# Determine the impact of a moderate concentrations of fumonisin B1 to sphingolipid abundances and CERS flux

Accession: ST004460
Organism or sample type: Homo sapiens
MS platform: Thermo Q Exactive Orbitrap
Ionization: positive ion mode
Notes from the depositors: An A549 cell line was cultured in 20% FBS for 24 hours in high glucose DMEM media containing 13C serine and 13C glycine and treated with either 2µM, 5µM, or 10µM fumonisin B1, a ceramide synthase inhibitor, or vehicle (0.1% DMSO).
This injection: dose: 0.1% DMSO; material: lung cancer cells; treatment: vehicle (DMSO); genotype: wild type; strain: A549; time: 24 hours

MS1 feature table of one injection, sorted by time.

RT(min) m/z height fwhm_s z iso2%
15.24 1403.988 7.6e5 9 1 -
15.24 886.727 6.0e5 14 - -
15.25 875.790 4.8e5 19 - -
15.26 995.790 2.1e5 11 1 -
15.26 912.742 2.6e5 14 1 -
15.27 874.787 8.0e5 19 - -
15.28 699.595 9.5e5 6 1 10
15.28 889.806 5.2e5 55 - -
15.28 721.578 1.8e5 6 1 -
15.32 782.724 2.6e5 19 - -
15.35 1457.023 2.4e5 12 1 48
15.36 810.791 2.7e5 22 - -
15.37 732.617 1.9e5 6 1 -
15.40 955.773 7.0e5 26 - -
15.40 1004.865 6.2e5 71 - -
15.40 811.795 1.8e5 21 - -
15.43 648.598 1.6e5 19 - -
15.44 1000.834 8.5e5 39 1 26
15.44 1473.969 5.2e5 12 - -
15.44 956.776 5.1e5 26 - -
15.44 537.525 1.8e5 22 - -
15.45 888.802 8.0e5 55 - -
15.45 1449.036 3.2e5 11 - -
15.45 825.695 2.9e5 34 - -
15.45 695.653 2.7e5 21 - -
15.45 946.876 2.0e5 23 - -
15.45 971.748 1.9e5 21 - -
15.46 679.679 3.4e5 6 - -
15.46 1407.007 3.2e5 10 - -
15.46 700.657 2.6e5 7 - -
15.46 1465.951 2.6e5 11 1 47
15.47 1471.961 9.8e5 11 1 -
15.47 680.683 8.6e5 6 1 11
15.47 678.676 4.2e5 6 - -
15.47 973.726 2.3e5 12 - -
15.47 1409.014 1.6e5 9 - -
15.47 1035.915 1.5e5 28 - -
15.47 662.672 1.1e6 6 1 10
15.47 1452.989 5.5e5 10 1 -
15.47 660.665 5.5e5 6 1 -
15.47 702.665 4.4e5 7 1 -
15.47 957.779 1.8e5 25 - -
15.47 1411.962 1.7e5 10 1 56
15.48 694.650 4.9e5 20 - -
15.48 1493.943 4.2e5 12 1 54
15.48 1487.934 1.7e5 10 - -
15.49 1427.997 2.0e6 10 1 38
15.49 952.824 1.2e6 29 1 -
15.49 907.852 1.2e6 40 - -
15.49 1448.033 1.0e6 10 - -
15.49 899.710 6.7e5 13 1 -
15.49 636.665 3.3e5 6 1 -
15.49 601.519 3.0e5 10 - -
15.49 1408.011 3.0e5 9 - -
15.49 1034.912 2.0e5 39 - -
15.50 1495.038 2.5e5 10 1 45
15.50 1472.461 1.7e5 7 1 -
15.50 752.728 1.7e5 33 - -
15.51 845.743 2.6e5 15 - -
15.51 1739.480 1.6e5 7 1 104
15.52 684.614 3.2e5 12 1 -
15.52 584.562 2.8e5 8 - -
15.53 915.684 2.0e5 13 - -
15.53 699.607 1.8e5 15 - -
15.54 858.695 4.8e5 7 1 -
15.54 860.702 5.3e5 8 1 17
15.54 664.603 2.8e5 16 1 -
15.55 897.712 2.0e5 12 - -
15.55 941.805 2.0e5 9 1 -
15.56 911.804 2.8e5 31 - -
15.56 988.834 1.6e5 24 1 -
15.57 826.698 2.0e5 34 - -
15.58 896.709 4.0e5 10 - -
15.59 908.855 3.7e5 39 - -
15.62 1459.960 2.0e5 12 - -
15.64 1435.030 4.3e5 12 1 -
15.64 522.561 2.7e5 6 1 -
15.66 1437.979 5.5e5 10 1 44
15.66 1050.849 5.2e5 17 - -
15.66 1417.001 3.2e5 10 - -
15.66 996.330 2.2e5 5 1 32
15.66 1052.856 1.6e5 18 - -
15.67 1724.467 3.6e5 25 1 -
15.67 994.331 2.3e5 6 - -
15.67 1433.023 1.1e6 12 1 -
15.67 748.791 2.5e5 10 - -
15.67 866.818 1.9e5 29 - -
15.68 995.331 2.4e5 6 - -
15.69 670.635 1.9e5 8 1 -
15.69 798.713 1.7e5 16 - -
15.71 1415.997 3.2e5 10 - -
15.71 1460.964 1.6e5 10 - -
15.71 1418.003 1.6e5 10 - -
15.72 731.764 2.1e5 8 1 -
15.73 1051.853 3.7e5 19 - -
15.73 1726.465 1.7e5 24 1 -
15.74 871.716 6.7e5 20 1 -
15.74 1474.049 4.1e5 12 - -
15.74 1720.468 2.5e5 21 1 -
15.74 1377.981 1.9e5 7 - -
15.74 898.770 1.7e5 15 1 -
15.74 1065.302 1.7e5 6 2 -
15.74 1475.994 1.3e6 12 1 44
15.74 1454.013 6.3e5 12 1 51
15.74 1395.008 5.6e5 8 - -
15.74 922.724 5.4e5 13 1 -
15.74 1519.958 2.1e5 13 1 -
15.75 967.821 3.0e5 9 - -
15.75 1399.963 2.8e5 10 1 45
15.75 854.799 1.6e5 15 - -
15.76 1497.976 4.7e5 12 1 53
15.76 1684.543 1.6e5 16 - -
15.77 1722.468 5.3e5 27 - -
15.77 1396.011 4.8e5 9 1 -
15.77 782.724 3.9e5 14 1 17
15.77 905.758 3.3e5 46 - -
15.77 552.507 2.5e5 28 - -
15.77 1378.983 1.5e5 8 1 -
15.78 577.519 1.4e6 25 1 -
15.78 968.825 2.2e5 8 - -
15.79 902.749 6.5e5 14 1 -
15.79 579.536 3.0e5 18 - -
15.79 880.798 2.1e5 19 1 -
15.80 549.488 3.7e5 21 1 -
15.81 696.650 5.3e5 12 1 14
15.81 701.605 3.0e5 9 1 -
15.81 662.617 1.8e5 14 - -
15.83 551.504 6.4e5 24 - -
15.83 930.761 5.2e5 15 - -
15.83 1723.468 5.0e5 25 - -
15.83 1647.450 2.5e5 16 1 104
15.83 858.752 2.0e5 21 - -
15.84 926.759 5.9e5 14 1 23
15.84 945.732 2.2e5 15 1 -
15.86 929.757 7.3e5 15 - -
15.87 661.614 3.8e5 15 - -
15.88 606.554 2.2e5 44 - -
15.92 870.755 1.4e6 16 1 16
15.93 1459.039 8.1e5 10 1 44
15.94 1425.979 1.5e6 9 1 41
15.94 909.789 1.0e6 41 - -
15.94 1403.997 9.2e5 8 1 35
15.94 1447.961 4.7e5 9 - -
15.94 1469.942 2.4e5 7 1 50
15.95 1463.994 3.1e5 12 1 -
15.95 1442.013 2.0e5 10 1 -
15.95 875.710 1.9e5 12 1 -
15.96 1448.964 3.9e5 10 - -
15.97 997.798 1.7e5 20 - -
15.98 939.821 4.2e5 27 - -
16.00 995.790 1.3e6 13 - -
16.01 999.742 2.3e5 12 - -
16.01 940.824 1.6e5 29 - -
16.02 994.787 1.8e6 13 - -
16.02 944.771 8.1e5 14 1 -
16.02 996.793 4.5e5 13 - -
16.02 925.726 3.8e5 33 - -
16.02 916.834 2.1e5 20 - -
16.04 728.624 1.9e5 8 - -
16.05 938.818 5.8e5 28 - -
16.06 722.666 5.9e5 9 1 -
16.07 727.621 3.6e5 11 - -
16.07 1499.061 2.2e5 13 - -
16.07 983.883 1.7e5 88 - -
16.08 955.852 1.2e6 34 - -
16.08 910.792 6.6e5 42 - -
16.08 619.542 4.4e5 11 1 -
16.08 959.805 2.7e5 30 - -
16.08 926.730 2.7e5 31 - -
16.08 687.628 2.6e5 10 1 -
16.08 614.587 2.8e5 13 1 -
16.08 697.592 1.9e5 13 1 -
16.08 950.758 1.6e5 8 - -
16.09 1502.009 2.3e5 10 1 -
16.11 1497.054 4.6e5 11 - -
16.11 1134.312 2.0e5 6 - -
16.13 954.849 1.8e6 33 - -
16.13 735.548 5.8e5 12 1 17
16.13 575.503 4.4e5 25 - -
16.13 956.855 4.3e5 28 - -
16.13 1411.204 2.9e5 9 1 70
16.13 1467.966 2.5e5 11 1 -
16.13 909.868 2.0e5 38 - -
16.14 1498.057 3.7e5 12 - -
16.14 981.789 3.5e5 28 - -
16.14 925.763 2.3e5 30 - -
16.15 1510.356 2.2e5 9 - -
16.15 960.808 1.5e5 29 - -
16.16 1433.021 2.8e5 13 1 -
16.18 1473.976 9.3e5 13 1 46
16.18 979.852 4.8e5 26 - -
16.19 1511.359 2.3e5 9 1 -
16.19 1489.947 1.7e5 13 1 -
16.19 576.507 1.6e5 22 - -
16.20 1495.958 4.8e5 14 1 -
16.20 817.782 1.5e5 10 - -
16.21 541.507 8.6e5 11 1 -
16.22 1430.012 1.6e6 14 1 43
16.22 812.764 8.8e5 12 - -
16.23 556.535 8.7e5 12 1 -
